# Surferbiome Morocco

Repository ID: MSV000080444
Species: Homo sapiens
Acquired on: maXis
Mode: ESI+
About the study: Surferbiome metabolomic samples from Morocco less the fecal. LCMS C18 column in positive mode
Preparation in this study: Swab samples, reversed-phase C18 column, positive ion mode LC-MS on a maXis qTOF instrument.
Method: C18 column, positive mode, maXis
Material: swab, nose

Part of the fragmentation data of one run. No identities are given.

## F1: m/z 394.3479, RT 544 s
#m/z (Th)	intensity
81.0704	151
91.0604	130
93.0708	112
100.1211	128
122.8865	110
125.0712	103
129.0690	106
133.0949	117
139.1460	106
151.1400	117
154.1019	115
157.1049	117
159.1297	126
195.1204	166
223.2000	115
224.0740	142
224.1246	137
273.2622	119
275.2870	137
322.7932	117
323.3006	101
337.1219	180
357.1571	142
375.3027	101
377.1805	128
377.3219	164
378.3291	191
394.3516	999

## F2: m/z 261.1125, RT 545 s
#m/z (Th)	intensity
133.0259	134
160.8519	157
182.1532	199
188.8159	72
192.8142	52
211.1600	183
227.1703	193
251.9022	157
259.2114	85
261.1155	999

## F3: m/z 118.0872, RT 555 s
#m/z (Th)	intensity
117.0903	166
117.8660	133
118.0885	999
118.1252	194

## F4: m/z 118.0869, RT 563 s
#m/z (Th)	intensity
116.9719	87
118.0869	999
118.1187	32
118.1380	109

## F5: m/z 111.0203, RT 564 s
#m/z (Th)	intensity
97.0089	999
98.0120	811
101.0064	999

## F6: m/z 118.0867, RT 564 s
#m/z (Th)	intensity
115.9659	163
118.0866	999

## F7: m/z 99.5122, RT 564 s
#m/z (Th)	intensity
80.9400	772
97.0128	999
98.0080	969

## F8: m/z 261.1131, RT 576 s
#m/z (Th)	intensity
80.9490	171
93.0576	178
113.0621	203
123.1205	117
127.1141	127
139.0338	19
149.1357	206
152.0681	143
161.1022	168
167.1069	143
171.0957	146
179.1532	140
181.0822	124
189.1719	181
197.1117	187
198.7758	108
200.0672	136
207.0871	111
209.1520	143
227.1741	174
229.0205	19
234.9033	95
259.1099	146
261.1132	999

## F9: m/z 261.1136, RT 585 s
#m/z (Th)	intensity
80.9955	112
90.9747	108
97.0735	106
119.0973	116
159.0949	47
180.8735	88
184.1473	100
200.1431	102
208.1441	77
209.1478	114
218.0244	120
227.0242	135
227.1680	112
238.8931	67
242.1829	77
243.1708	147
257.1232	94
261.1150	999

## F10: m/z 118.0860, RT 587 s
#m/z (Th)	intensity
100.1151	234
101.0662	117
118.0867	999

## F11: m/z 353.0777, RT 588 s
#m/z (Th)	intensity
124.0926	182
133.9864	192
141.1511	245
151.0862	189
155.1029	245
189.0675	178
205.0775	157
256.1512	122
263.8700	210
291.1194	122
307.1436	164
310.9845	164
312.2057	115
316.1522	115
320.2444	133
331.2989	185
333.0417	192
333.2041	129
334.3090	122
335.2402	101
338.2242	140
343.9295	115
351.0892	178
351.1227	182
351.1846	293
351.2113	999
351.2717	171
351.3723	98

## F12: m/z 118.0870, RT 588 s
#m/z (Th)	intensity
101.0641	101
118.0875	999
